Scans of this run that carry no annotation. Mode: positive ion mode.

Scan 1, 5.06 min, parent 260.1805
mz & Int. \\
130.0688 & 13 \\
146.0589 & 32 \\
147.0642 & 40 \\
159.0693 & 20 \\
174.0531 & 11 \\
175.0649 & 100 \\
176.0604 & 31 \\
177.0680 & 11 \\
186.0586 & 15 \\
188.0706 & 12 \\
189.0796 & 11 \\
190.0976 & 11 \\
198.0800 & 15 \\
200.0823 & 12 \\
202.0648 & 17 \\
258.1542 & 22 \\

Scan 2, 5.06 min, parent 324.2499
mz & Int. \\
69.0683 & 23 \\
86.9687 & 27 \\
145.0592 & 23 \\
146.0570 & 36 \\
155.1071 & 24 \\
159.0705 & 48 \\
168.1196 & 21 \\
172.0763 & 82 \\
173.0821 & 21 \\
183.0683 & 23 \\
184.0753 & 25 \\
185.0782 & 25 \\
186.0854 & 29 \\
190.0361 & 33 \\
196.0717 & 25 \\
198.0933 & 100 \\
199.1031 & 21 \\
200.1035 & 56 \\
211.0971 & 58 \\
212.1077 & 33 \\
247.0922 & 21 \\
296.1952 & 28 \\

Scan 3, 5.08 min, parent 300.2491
mz & Int. \\
130.0638 & 1 \\
143.0777 & 1 \\
158.0584 & 2 \\
159.0692 & 62 \\
160.0738 & 7 \\
168.0822 & 4 \\
169.0899 & 1 \\
172.0772 & 31 \\
173.0828 & 7 \\
184.0772 & 38 \\
185.0842 & 26 \\
186.0930 & 14 \\
198.0953 & 4 \\
199.1047 & 2 \\
214.1246 & 2 \\
298.2188 & 100 \\

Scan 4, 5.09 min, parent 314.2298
mz & Int. \\
146.0624 & 36 \\
147.0677 & 19 \\
158.0611 & 15 \\
159.0679 & 100 \\
160.0807 & 9 \\
162.0536 & 13 \\
170.0852 & 10 \\
172.0742 & 32 \\
174.0551 & 23 \\
175.0638 & 94 \\
176.0706 & 18 \\
184.0796 & 15 \\
186.0629 & 18 \\
188.0723 & 39 \\
189.0780 & 11 \\
198.0912 & 42 \\
199.0901 & 10 \\
200.0744 & 14 \\
212.1050 & 21 \\
214.1293 & 10 \\
240.1352 & 9 \\
312.2253 & 19 \\

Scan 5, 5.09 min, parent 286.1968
mz & Int. \\
93.0632 & 3 \\
141.0721 & 2 \\
146.0630 & 15 \\
147.0705 & 19 \\
158.0580 & 2 \\
160.0757 & 5 \\
162.0575 & 5 \\
170.0568 & 3 \\
174.0581 & 7 \\
175.0649 & 50 \\
176.0685 & 5 \\
182.1073 & 2 \\
184.0736 & 3 \\
186.0569 & 100 \\
187.0584 & 12 \\
188.0738 & 18 \\
189.0719 & 6 \\
200.0705 & 3 \\
201.0864 & 3 \\
202.0904 & 8 \\
203.0861 & 3 \\
213.1206 & 3 \\

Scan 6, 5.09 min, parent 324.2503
mz & Int. \\
145.0514 & 11 \\
156.0850 & 12 \\
158.0580 & 11 \\
159.0674 & 51 \\
160.0757 & 11 \\
161.0853 & 7 \\
172.0769 & 100 \\
173.0816 & 33 \\
174.0782 & 9 \\
183.0738 & 15 \\
184.0801 & 43 \\
185.0836 & 34 \\
186.0902 & 15 \\
187.1040 & 8 \\
198.0938 & 28 \\
199.1030 & 30 \\
200.1138 & 10 \\
210.0918 & 9 \\
215.1258 & 8 \\
252.1271 & 7 \\
256.1630 & 7 \\
270.1807 & 13 \\

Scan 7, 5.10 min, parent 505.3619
mz & Int. \\
81.0691 & 3 \\
82.0707 & 2 \\
83.0451 & 3 \\
83.0846 & 6 \\
85.0299 & 2 \\
97.0649 & 4 \\
107.0897 & 5 \\
109.1063 & 4 \\
111.1200 & 2 \\
125.1371 & 1 \\
135.1186 & 28 \\
146.8842 & 2 \\
153.1289 & 100 \\
154.1363 & 7 \\
155.1388 & 2 \\
161.1338 & 1 \\
171.1382 & 54 \\
172.1422 & 5 \\
189.1496 & 2 \\
202.1373 & 2 \\
415.1375 & 2 \\
468.2950 & 2 \\

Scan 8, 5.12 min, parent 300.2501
mz & Int. \\
146.0609 & 2 \\
158.0629 & 2 \\
159.0700 & 56 \\
160.0735 & 6 \\
168.0812 & 5 \\
172.0775 & 28 \\
173.0826 & 5 \\
174.0893 & 1 \\
184.0774 & 30 \\
185.0837 & 22 \\
186.0923 & 9 \\
187.0962 & 2 \\
198.0941 & 4 \\
199.0965 & 2 \\
200.1079 & 1 \\
214.1222 & 2 \\
228.1335 & 1 \\
298.2181 & 100 \\

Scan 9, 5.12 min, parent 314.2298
mz & Int. \\
116.0509 & 8 \\
146.0556 & 14 \\
147.0666 & 13 \\
158.0602 & 8 \\
159.0700 & 93 \\
162.0581 & 52 \\
172.0766 & 22 \\
174.0569 & 22 \\
175.0636 & 100 \\
176.0725 & 10 \\
184.0774 & 11 \\
185.0830 & 9 \\
186.0888 & 23 \\
188.0719 & 50 \\
189.0776 & 9 \\
198.0924 & 30 \\
199.0953 & 15 \\
240.1380 & 14 \\
263.1186 & 8 \\
297.3254 & 8 \\
298.2290 & 9 \\
312.2046 & 18 \\

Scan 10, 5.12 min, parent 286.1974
mz & Int. \\
119.0713 & 3 \\
146.0630 & 18 \\
147.0684 & 14 \\
158.0588 & 3 \\
159.0703 & 3 \\
161.0526 & 3 \\
174.0551 & 17 \\
175.0628 & 92 \\
176.0675 & 9 \\
183.0958 & 3 \\
184.0733 & 5 \\
186.0564 & 100 \\
187.0561 & 14 \\
188.0728 & 19 \\
189.0804 & 3 \\
198.2411 & 3 \\
200.0703 & 8 \\
201.0780 & 13 \\
202.0795 & 12 \\
203.0895 & 3 \\
214.1026 & 3 \\
240.1281 & 3 \\

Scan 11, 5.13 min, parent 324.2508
mz & Int. \\
109.1023 & 4 \\
146.0585 & 5 \\
155.0829 & 4 \\
156.0847 & 4 \\
159.0667 & 56 \\
160.0725 & 8 \\
168.0757 & 3 \\
170.0591 & 5 \\
172.0773 & 100 \\
173.0817 & 19 \\
180.0752 & 5 \\
182.0947 & 4 \\
184.0742 & 33 \\
185.0857 & 16 \\
186.0929 & 13 \\
198.0943 & 49 \\
199.1023 & 22 \\
200.1064 & 8 \\
214.1170 & 3 \\
222.0990 & 5 \\
225.1151 & 6 \\
229.1451 & 3 \\

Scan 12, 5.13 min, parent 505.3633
mz & Int. \\
67.0544 & 2 \\
69.0311 & 1 \\
71.0526 & 1 \\
81.0698 & 4 \\
83.0882 & 2 \\
96.0876 & 1 \\
97.0648 & 9 \\
107.0886 & 4 \\
109.1023 & 3 \\
111.1195 & 6 \\
135.1179 & 27 \\
136.1273 & 2 \\
153.0702 & 2 \\
153.1289 & 100 \\
154.1330 & 7 \\
156.1404 & 2 \\
169.0605 & 2 \\
171.1387 & 44 \\
172.1449 & 2 \\
189.1502 & 4 \\
200.1752 & 1 \\
300.2230 & 1 \\

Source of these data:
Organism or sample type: Pseudomonas aeruginosa
MS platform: microTOF LC
Sample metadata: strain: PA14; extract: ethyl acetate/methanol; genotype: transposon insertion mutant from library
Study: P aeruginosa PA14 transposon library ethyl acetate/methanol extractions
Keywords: proteomics
